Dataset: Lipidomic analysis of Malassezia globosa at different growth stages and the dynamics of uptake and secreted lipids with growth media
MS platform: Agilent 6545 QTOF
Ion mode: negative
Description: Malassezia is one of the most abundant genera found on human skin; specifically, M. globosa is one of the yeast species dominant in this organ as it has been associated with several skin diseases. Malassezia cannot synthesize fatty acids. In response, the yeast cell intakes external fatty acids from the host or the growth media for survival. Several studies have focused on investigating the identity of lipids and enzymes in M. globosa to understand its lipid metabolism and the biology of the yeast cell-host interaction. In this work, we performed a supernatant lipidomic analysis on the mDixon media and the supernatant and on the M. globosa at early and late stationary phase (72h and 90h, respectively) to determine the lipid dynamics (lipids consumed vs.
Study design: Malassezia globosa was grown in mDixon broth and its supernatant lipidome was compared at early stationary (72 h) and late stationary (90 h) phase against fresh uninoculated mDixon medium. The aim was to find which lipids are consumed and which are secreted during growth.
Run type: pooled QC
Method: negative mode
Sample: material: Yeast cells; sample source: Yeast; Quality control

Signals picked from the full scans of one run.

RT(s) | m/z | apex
469 | 431.300 | 4.8e3
469 | 442.305 | 4.2e3
469 | 513.361 | 4.0e3
469 | 502.309 | 3.9e3
469 | 867.605 | 3.5e3
469 | 745.613 | 2.3e4
469 | 529.303 | 7.1e3
469 | 725.643 | 6.9e3
469 | 543.301 | 6.8e3
469 | 795.601 | 6.1e3
469 | 403.308 | 5.2e3
469 | 503.304 | 3.9e3
469 | 455.320 | 3.5e3
470 | 498.312 | 1.7e4
470 | 839.613 | 5.2e3
470 | 528.306 | 4.1e3
470 | 513.362 | 3.9e3
470 | 339.201 | 3.4e3
470 | 501.309 | 8.2e3
472 | 1033.988 | 8.5e4
480 | 130.017 | 5.3e3
487 | 709.153 | 3.9e3
496 | 202.019 | 4.2e3
498 | 702.534 | 3.3e4
502 | 708.523 | 3.4e3
505 | 205.014 | 5.8e3
507 | 203.016 | 4.6e3
508 | 728.549 | 2.3e4
509 | 130.996 | 5.8e3
509 | 175.003 | 3.5e3
515 | 165.041 | 7.0e3
515 | 797.169 | 5.7e3
517 | 1033.988 | 8.7e4
521 | 443.282 | 4.0e3
521 | 283.265 | 5.7e4
521 | 165.041 | 7.1e3
521 | 313.079 | 3.4e3
521 | 479.358 | 3.7e3
522 | 661.441 | 7.1e3
532 | 165.041 | 4.3e3
532 | 684.523 | 4.3e3
532 | 309.281 | 3.3e3
532 | 311.170 | 4.0e3
532 | 339.201 | 3.9e3
533 | 479.358 | 8.6e3
533 | 325.186 | 4.8e3
547 | 710.539 | 1.1e4
557 | 783.172 | 4.9e3
568 | 730.565 | 6.9e3
576 | 686.539 | 1.5e4
580 | 165.041 | 5.5e3
580 | 223.029 | 3.4e3
581 | 871.188 | 5.9e3
581 | 239.060 | 7.1e3
583 | 712.554 | 7.7e3
595 | 686.539 | 5.8e4
601 | 202.019 | 4.7e3
603 | 157.015 | 3.3e3
605 | 712.554 | 3.2e4
608 | 645.512 | 1.0e4
621 | 671.528 | 7.7e3
627 | 1033.988 | 9.2e4
633 | 857.191 | 5.7e3
652 | 223.029 | 4.6e3
652 | 945.206 | 7.2e3
653 | 239.060 | 1.2e4
653 | 313.079 | 3.9e3
661 | 1033.988 | 8.3e4
676 | 203.016 | 5.0e3
681 | 714.570 | 5.5e3
702 | 545.349 | 3.3e3
703 | 653.517 | 4.5e3
710 | 729.618 | 8.1e3
711 | 730.621 | 4.2e3
714 | 932.210 | 6.1e3
714 | 930.213 | 3.3e3
715 | 931.210 | 7.0e3
717 | 670.544 | 4.5e3
727 | 165.041 | 4.1e3
728 | 239.060 | 5.5e3
728 | 1019.226 | 6.6e3
728 | 313.079 | 6.6e3
757 | 675.523 | 4.6e3
765 | 629.517 | 3.8e4
773 | 1033.988 | 8.9e4
775 | 655.533 | 2.6e4
784 | 1175.780 | 1.0e4
794 | 1005.227 | 7.7e3
802 | 239.060 | 4.8e3
802 | 165.041 | 9.3e3
802 | 1093.245 | 6.9e3
802 | 313.079 | 4.7e3
810 | 157.015 | 3.5e3
824 | 743.141 | 3.4e3
832 | 1027.869 | 7.7e3
862 | 657.549 | 3.8e3
866 | 1033.988 | 8.0e4
868 | 581.529 | 6.6e3
872 | 1082.248 | 3.7e3
873 | 1079.248 | 7.0e3
873 | 239.060 | 1.1e4
873 | 165.041 | 1.0e4
873 | 1125.268 | 3.4e3
874 | 313.079 | 3.6e3
874 | 1167.263 | 7.9e3
874 | 223.029 | 5.7e3
874 | 1166.266 | 4.3e3
905 | 205.014 | 5.7e3
907 | 158.012 | 1.1e4
907 | 131.014 | 8.2e3
908 | 204.018 | 4.6e3
908 | 325.185 | 3.8e3
909 | 130.017 | 6.6e3
913 | 159.009 | 1.4e4
913 | 174.007 | 3.6e3
913 | 175.003 | 4.6e3
940 | 239.060 | 1.3e4
940 | 165.041 | 6.9e3
940 | 223.029 | 5.4e3
940 | 313.079 | 4.7e3
940 | 1241.282 | 7.4e3
940 | 1240.284 | 3.3e3
945 | 1153.266 | 8.1e3
956 | 1033.988 | 8.3e4
966 | 609.560 | 7.3e3
971 | 1033.988 | 7.6e4
986 | 130.996 | 1.1e4
989 | 103.002 | 3.4e3
992 | 529.465 | 5.8e3
992 | 1217.136 | 4.5e3
993 | 1219.136 | 6.0e3
999 | 727.502 | 6.0e3
1000 | 657.515 | 4.1e3
1001 | 1318.301 | 6.8e3
1001 | 239.060 | 1.6e4
1001 | 165.041 | 1.2e4
1001 | 313.079 | 1.2e4
1001 | 223.029 | 8.1e3
1001 | 1314.303 | 3.4e3
1002 | 1315.301 | 9.2e3
1012 | 1227.285 | 7.6e3
1025 | 1087.130 | 3.7e3
1027 | 130.000 | 5.3e3
1050 | 514.326 | 5.1e3
1051 | 1085.130 | 3.3e3
1051 | 515.323 | 7.5e3
1052 | 1087.129 | 4.0e3
1057 | 313.079 | 9.8e3
1057 | 165.041 | 1.4e4
1057 | 239.060 | 1.2e4
1057 | 1389.321 | 7.5e3
1057 | 223.029 | 7.0e3
1058 | 637.591 | 4.0e3
1065 | 325.185 | 4.9e3
1073 | 1301.305 | 7.1e3
1085 | 485.317 | 3.5e3
1088 | 685.547 | 9.6e3
1088 | 754.536 | 6.4e3
1089 | 755.533 | 1.5e4
1108 | 165.041 | 1.4e4
1108 | 223.029 | 9.2e3
1108 | 239.060 | 1.7e4
1108 | 313.079 | 7.9e3
1108 | 1463.341 | 6.6e3
1117 | 461.311 | 4.0e3
1128 | 1375.323 | 9.7e3
1128 | 1374.325 | 3.4e3
1129 | 1033.988 | 9.0e4
1135 | 1011.874 | 3.7e3
1143 | 1218.136 | 5.8e3
1144 | 1217.136 | 4.9e3
1154 | 165.041 | 1.2e4
1154 | 223.029 | 9.8e3
1154 | 313.079 | 8.3e3
1154 | 1537.359 | 5.0e3
1154 | 239.060 | 1.9e4
1154 | 1538.359 | 7.6e3
1165 | 1157.170 | 6.9e3
1170 | 782.567 | 4.2e3
1170 | 783.565 | 9.8e3
1170 | 461.311 | 4.0e3
1171 | 713.578 | 6.4e3
1177 | 1450.342 | 7.6e3
1177 | 1449.342 | 5.1e3
1192 | 311.170 | 4.0e3
1196 | 223.029 | 6.5e3
1196 | 165.041 | 9.7e3
1196 | 313.079 | 9.5e3
1196 | 314.080 | 4.0e3
1196 | 239.060 | 1.3e4
1196 | 1611.379 | 5.2e3
1211 | 339.201 | 3.5e3
1221 | 1523.361 | 4.9e3
1234 | 165.041 | 1.2e4
1234 | 945.197 | 4.8e3
1234 | 239.060 | 1.2e4
1234 | 1685.396 | 5.3e3
1235 | 313.079 | 7.7e3
1235 | 223.029 | 6.5e3
1235 | 204.997 | 3.4e3
